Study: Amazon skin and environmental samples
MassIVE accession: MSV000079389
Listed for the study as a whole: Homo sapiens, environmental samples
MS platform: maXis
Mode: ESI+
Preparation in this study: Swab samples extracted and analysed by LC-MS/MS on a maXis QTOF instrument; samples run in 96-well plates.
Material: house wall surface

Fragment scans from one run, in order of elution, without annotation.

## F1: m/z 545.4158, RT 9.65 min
95.084;13,
97.078;13,
109.074;14,
111.116;14,
143.103;16,
153.160;17,
156.080;13,
163.119;21,
169.192;13,
184.982;12,
215.155;20,
217.084;13,
230.118;13,
233.115;61,
234.115;20,
235.132;17,
236.140;12,
254.102;13,
261.151;12,
262.154;11,
263.163;15,
267.157;41,
299.142;13,
301.136;11,
304.145;14,
416.268;16,
483.961;12,
505.358;11,
505.371;14,
507.221;12,
512.464;12,
527.313;11,
542.452;24,
543.412;26,
543.436;11,
545.418;100

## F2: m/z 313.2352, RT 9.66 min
135.116;5,
138.104;7,
141.084;4,
145.010;5,
177.044;6,
227.067;5,
227.121;5,
230.136;5,
243.945;4,
267.154;5,
273.176;6,
276.198;4,
293.226;1,
297.171;6,
311.149;6,
311.175;8,
311.251;5,
313.235;100

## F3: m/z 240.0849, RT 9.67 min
111.095;38,
141.094;47,
147.105;36,
153.072;37,
158.081;29,
158.962;29,
159.092;40,
163.109;27,
172.097;56,
172.189;5,
186.221;34,
199.101;24,
200.113;35,
221.118;19,
223.100;34,
240.086;100

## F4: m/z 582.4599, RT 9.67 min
81.033;32,
99.086;34,
101.059;28,
117.091;53,
141.162;41,
155.177;52,
161.133;33,
169.197;43,
175.134;55,
186.125;39,
231.211;28,
251.274;28,
253.291;38,
263.127;30,
284.231;29,
304.131;32,
308.256;31,
311.331;43,
312.267;35,
337.197;30,
341.285;30,
355.245;53,
369.368;100,
370.383;32,
424.359;30,
427.409;41,
429.279;29,
432.312;34,
450.264;33,
467.374;59,
483.363;29,
486.475;30,
489.338;44,
579.361;83,
579.454;47,
580.584;39

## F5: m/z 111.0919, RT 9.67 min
98.961;10,
111.092;100

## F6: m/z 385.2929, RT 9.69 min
80.947;3,
97.097;3,
130.087;3,
141.993;3,
148.938;5,
153.062;3,
155.090;3,
155.140;3,
159.120;5,
167.040;3,
172.095;4,
177.094;3,
215.254;4,
217.075;3,
218.160;3,
231.096;4,
233.107;4,
234.165;4,
249.915;4,
273.025;3,
317.126;3,
319.196;3,
325.335;4,
338.339;3,
340.254;3,
345.130;3,
350.257;4,
368.320;3,
369.061;3,
371.996;3,
382.735;3,
383.198;4,
383.277;7,
383.329;9,
383.444;2,
385.294;100

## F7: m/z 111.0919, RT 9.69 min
98.007;18,
111.091;100

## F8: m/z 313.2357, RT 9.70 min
83.061;5,
90.975;3,
130.087;3,
150.117;4,
155.104;6,
160.104;3,
177.055;5,
184.142;4,
185.079;5,
199.146;4,
207.128;3,
209.135;4,
211.170;3,
215.103;4,
226.119;4,
226.947;2,
241.081;3,
254.106;3,
254.144;2,
266.047;5,
269.186;3,
271.107;3,
272.152;4,
273.127;3,
276.085;4,
277.180;2,
279.192;3,
283.126;4,
295.142;4,
296.158;3,
297.175;3,
311.118;2,
311.191;5,
311.266;9,
313.236;100

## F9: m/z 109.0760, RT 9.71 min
108.078;20,
109.076;100

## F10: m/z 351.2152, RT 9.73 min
90.979;6,
97.099;5,
99.112;8,
103.983;5,
107.090;8,
133.087;10,
151.098;27,
152.040;6,
152.099;4,
168.005;6,
180.075;4,
181.192;3,
195.132;8,
215.063;7,
225.070;7,
239.134;6,
265.001;4,
266.196;5,
283.149;8,
284.945;3,
285.039;10,
285.071;6,
287.009;4,
291.119;7,
295.180;5,
301.104;5,
308.189;3,
333.207;19,
333.302;24,
334.302;20,
335.279;17,
344.975;3,
349.149;6,
349.199;25,
349.246;7,
351.215;100

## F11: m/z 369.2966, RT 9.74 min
89.057;11,
101.075;11,
118.972;11,
129.106;11,
136.123;11,
144.066;10,
160.993;9,
167.119;8,
180.152;11,
183.177;7,
184.884;10,
223.166;10,
226.091;14,
231.048;2,
233.077;12,
235.111;10,
254.159;7,
255.057;8,
255.953;11,
301.142;11,
301.210;11,
309.126;9,
312.318;9,
313.190;11,
321.249;10,
323.208;9,
327.288;5,
331.179;13,
349.208;3,
355.076;7,
357.771;4,
367.208;50,
367.283;6,
369.298;100

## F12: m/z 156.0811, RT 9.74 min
115.962;15,
123.113;11,
139.089;21,
156.081;100

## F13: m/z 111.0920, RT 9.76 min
105.992;14,
111.091;100

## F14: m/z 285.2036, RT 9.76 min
80.947;27,
87.048;24,
90.979;20,
133.083;24,
139.112;16,
147.078;12,
150.100;23,
151.930;9,
163.078;15,
166.090;27,
173.130;12,
174.075;20,
176.098;18,
182.103;15,
215.181;4,
216.931;25,
216.967;18,
217.084;3,
217.881;16,
218.928;22,
219.101;18,
221.145;24,
228.174;19,
233.146;18,
233.897;18,
238.124;12,
240.137;14,
244.100;13,
254.048;20,
280.070;13,
283.146;17,
285.204;100

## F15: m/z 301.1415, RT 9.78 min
101.057;13,
137.064;14,
177.094;12,
187.010;10,
191.071;16,
217.142;4,
218.075;3,
240.140;12,
242.134;12,
243.088;14,
245.104;3,
245.151;7,
247.131;11,
257.147;9,
263.033;4,
263.737;5,
265.143;20,
267.157;8,
272.181;12,
273.202;13,
277.915;5,
279.910;9,
283.162;11,
284.173;8,
299.191;12,
299.251;14,
301.138;100

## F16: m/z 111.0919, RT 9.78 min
109.020;6,
111.092;100

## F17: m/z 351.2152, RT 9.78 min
89.057;6,
90.977;4,
127.144;6,
133.086;7,
149.021;7,
151.096;18,
172.093;5,
183.110;6,
186.095;5,
219.124;7,
223.204;7,
226.953;10,
237.079;5,
243.231;6,
259.201;8,
263.130;5,
283.049;7,
283.146;6,
283.172;6,
285.082;8,
287.161;6,
292.154;4,
294.122;6,
301.211;6,
311.265;10,
331.162;5,
332.213;6,
333.205;8,
333.300;32,
334.175;7,
334.308;4,
335.284;19,
336.286;4,
349.016;9,
349.195;37,
351.215;100

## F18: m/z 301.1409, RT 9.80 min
165.013;8,
177.113;13,
203.068;14,
207.133;8,
216.926;10,
226.088;6,
233.076;10,
244.131;8,
246.157;12,
246.194;6,
259.050;13,
260.152;7,
273.110;10,
283.155;15,
299.186;8,
301.143;100

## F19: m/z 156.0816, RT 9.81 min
101.079;18,
115.084;17,
126.084;11,
138.036;12,
156.082;100

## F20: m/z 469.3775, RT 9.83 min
104.973;33,
135.092;14,
138.101;21,
139.122;20,
159.114;16,
172.095;17,
183.088;16,
191.088;14,
194.087;24,
202.151;16,
219.051;21,
237.109;13,
239.125;15,
247.137;13,
267.152;24,
268.116;14,
268.172;18,
271.313;18,
287.176;28,
298.347;13,
301.104;14,
307.151;13,
307.220;16,
331.147;16,
331.180;15,
341.274;14,
356.189;13,
366.209;14,
427.217;25,
449.239;13,
451.353;14,
466.535;57,
467.367;21,
467.409;27,
467.536;51,
469.376;100

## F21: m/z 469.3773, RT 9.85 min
104.969;24,
147.117;25,
170.991;22,
172.094;25,
190.111;26,
204.913;22,
240.079;21,
240.140;28,
241.198;21,
242.288;21,
267.162;48,
268.116;30,
270.316;31,
280.223;21,
285.153;21,
287.173;24,
291.156;24,
298.348;26,
311.065;23,
358.166;22,
386.192;27,
399.248;21,
421.370;27,
424.375;27,
431.328;25,
431.394;35,
433.263;26,
450.293;28,
451.437;23,
466.537;85,
466.814;26,
467.370;36,
467.399;40,
467.472;23,
467.535;100,
469.378;94

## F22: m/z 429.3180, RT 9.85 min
95.082;8,
101.073;10,
158.961;12,
164.123;10,
166.132;12,
185.084;13,
189.172;9,
211.089;7,
226.953;28,
232.073;9,
232.901;8,
267.043;9,
300.229;9,
306.197;7,
313.099;11,
333.191;10,
348.220;8,
355.200;9,
359.231;7,
362.930;7,
363.195;14,
363.255;9,
365.243;8,
371.145;9,
383.330;9,
389.301;8,
393.225;11,
395.345;9,
413.276;10,
427.176;11,
427.207;10,
427.235;7,
427.295;13,
427.340;25,
427.405;10,
429.318;100

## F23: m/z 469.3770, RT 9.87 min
87.089;10,
100.092;19,
172.098;11,
173.085;16,
177.171;10,
178.170;10,
186.114;13,
200.208;18,
201.050;14,
216.923;11,
222.996;11,
226.079;14,
226.948;12,
231.099;13,
239.125;10,
241.137;14,
254.102;24,
267.118;12,
267.154;16,
273.156;14,
281.082;12,
282.146;14,
287.177;26,
335.230;17,
340.374;15,
375.219;12,
380.878;10,
402.368;11,
450.833;13,
451.374;11,
466.536;50,
467.322;28,
467.352;15,
467.391;25,
467.533;51,
469.378;100

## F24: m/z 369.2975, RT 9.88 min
80.943;23,
89.080;29,
94.065;18,
98.101;17,
107.053;20,
123.113;22,
126.066;18,
165.159;22,
188.118;14,
189.125;21,
190.097;16,
209.109;14,
213.110;10,
242.927;12,
247.153;17,
254.089;10,
255.117;11,
262.167;16,
265.995;22,
267.193;15,
271.182;5,
286.161;13,
295.156;16,
298.976;17,
301.141;18,
302.137;10,
313.169;20,
343.212;17,
350.282;15,
351.243;13,
353.269;18,
367.149;18,
367.211;52,
367.264;18,
367.365;16,
369.296;100

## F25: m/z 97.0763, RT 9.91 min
97.029;12,
97.075;100,
97.091;14,
97.395;4,
97.446;5,
97.556;2

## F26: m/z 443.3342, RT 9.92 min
101.069;7,
149.111;7,
165.113;9,
172.095;9,
175.089;7,
191.077;12,
199.076;8,
210.114;10,
226.952;6,
242.943;11,
251.119;8,
257.246;10,
259.150;7,
260.124;6,
268.136;9,
270.145;8,
278.200;7,
299.167;7,
311.299;11,
319.225;6,
328.155;7,
375.211;8,
377.128;9,
385.213;6,
398.168;9,
399.258;12,
401.380;8,
413.280;7,
425.206;8,
426.400;8,
429.081;8,
441.186;10,
441.257;8,
441.298;9,
441.399;8,
443.335;100

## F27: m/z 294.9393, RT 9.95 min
90.978;75,
99.046;28,
124.087;10,
135.081;14,
145.118;14,
149.027;13,
158.966;44,
159.983;9,
165.070;11,
165.116;15,
174.122;14,
188.126;10,
213.104;9,
215.135;18,
226.065;7,
226.836;8,
226.949;100,
227.289;9,
227.955;12,
228.117;15,
235.191;12,
237.143;11,
239.165;2,
249.098;14,
249.142;15,
251.148;11,
251.176;12,
253.279;9,
254.142;14,
255.168;14,
265.127;8,
267.222;12,
293.207;24

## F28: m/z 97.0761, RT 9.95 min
97.077;100

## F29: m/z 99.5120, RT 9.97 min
74.938;14,
78.998;20,
79.998;21,
88.003;100,
88.045;15,
88.077;19,
91.006;19,
97.010;57,
97.953;11,
98.008;47

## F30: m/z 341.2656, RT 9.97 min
158.966;10,
162.906;11,
166.993;10,
179.992;11,
204.120;9,
206.099;11,
208.839;14,
213.879;16,
217.095;14,
219.103;12,
222.163;15,
230.102;10,
235.178;10,
235.810;9,
239.057;10,
246.038;9,
247.162;12,
256.077;10,
265.084;9,
266.147;10,
274.861;11,
275.939;8,
282.139;8,
299.079;10,
301.045;9,
301.140;21,
302.148;10,
310.883;10,
317.146;11,
325.194;13,
325.757;14,
339.156;11,
339.182;12,
339.247;10,
339.333;18,
341.268;100

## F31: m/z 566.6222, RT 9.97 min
99.078;16,
144.993;17,
155.036;13,
163.002;14,
163.114;14,
174.894;15,
178.982;15,
189.927;13,
239.054;13,
263.117;14,
267.157;16,
274.913;12,
301.137;16,
334.993;12,
353.998;13,
368.152;13,
378.097;15,
397.454;14,
400.182;13,
415.149;16,
427.982;17,
437.231;15,
452.092;15,
476.051;16,
483.720;15,
510.894;14,
512.625;18,
521.217;14,
521.440;20,
523.407;18,
543.694;15,
544.204;14,
555.949;20,
560.797;18,
564.601;52,
566.620;100

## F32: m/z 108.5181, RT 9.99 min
77.999;39,
81.935;9,
86.007;14,
87.004;100,
89.945;14,
90.949;8,
96.009;16,
97.989;7,
98.014;86,
98.050;9,
98.904;5,
100.009;13,
104.885;4,
105.012;3,
106.012;13

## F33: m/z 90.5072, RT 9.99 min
77.998;5,
78.930;5,
78.999;8,
79.018;44,
82.110;3,
84.944;5,
87.004;73,
88.003;29,
88.023;100,
89.001;13

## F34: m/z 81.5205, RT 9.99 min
78.845;5,
79.018;100,
79.255;2,
79.278;4,
79.519;5,
79.570;3,
79.682;3,
81.520;5

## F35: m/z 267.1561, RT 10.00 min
107.083;9,
109.100;10,
119.085;11,
146.905;9,
155.990;9,
159.114;9,
159.970;10,
161.139;9,
163.970;8,
165.120;15,
169.119;9,
172.096;15,
180.005;7,
181.119;11,
186.108;8,
201.106;8,
202.897;21,
203.096;11,
205.013;9,
205.055;8,
207.139;8,
208.127;11,
209.115;10,
209.152;10,
211.889;9,
220.899;10,
224.155;10,
224.998;8,
227.100;10,
228.155;12,
238.912;8,
245.048;12,
248.173;10,
249.145;14,
251.160;10,
267.156;100

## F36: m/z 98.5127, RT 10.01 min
77.000;3,
77.999;10,
78.997;6,
79.018;7,
84.001;3,
86.005;8,
87.004;100,
88.004;4,
88.024;6,
89.006;3,
90.011;3,
95.009;3,
96.009;32,
97.011;14

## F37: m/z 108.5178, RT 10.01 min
78.001;37,
84.994;20,
86.007;24,
87.003;100,
89.008;12,
90.949;27,
95.010;13,
96.009;54,
96.856;5,
96.999;17,
97.015;16,
97.995;16,
98.014;77,
98.967;11,
99.025;5,
99.947;12,
100.064;15,
105.013;16,
105.877;8

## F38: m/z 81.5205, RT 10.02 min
76.516;19,
79.018;100
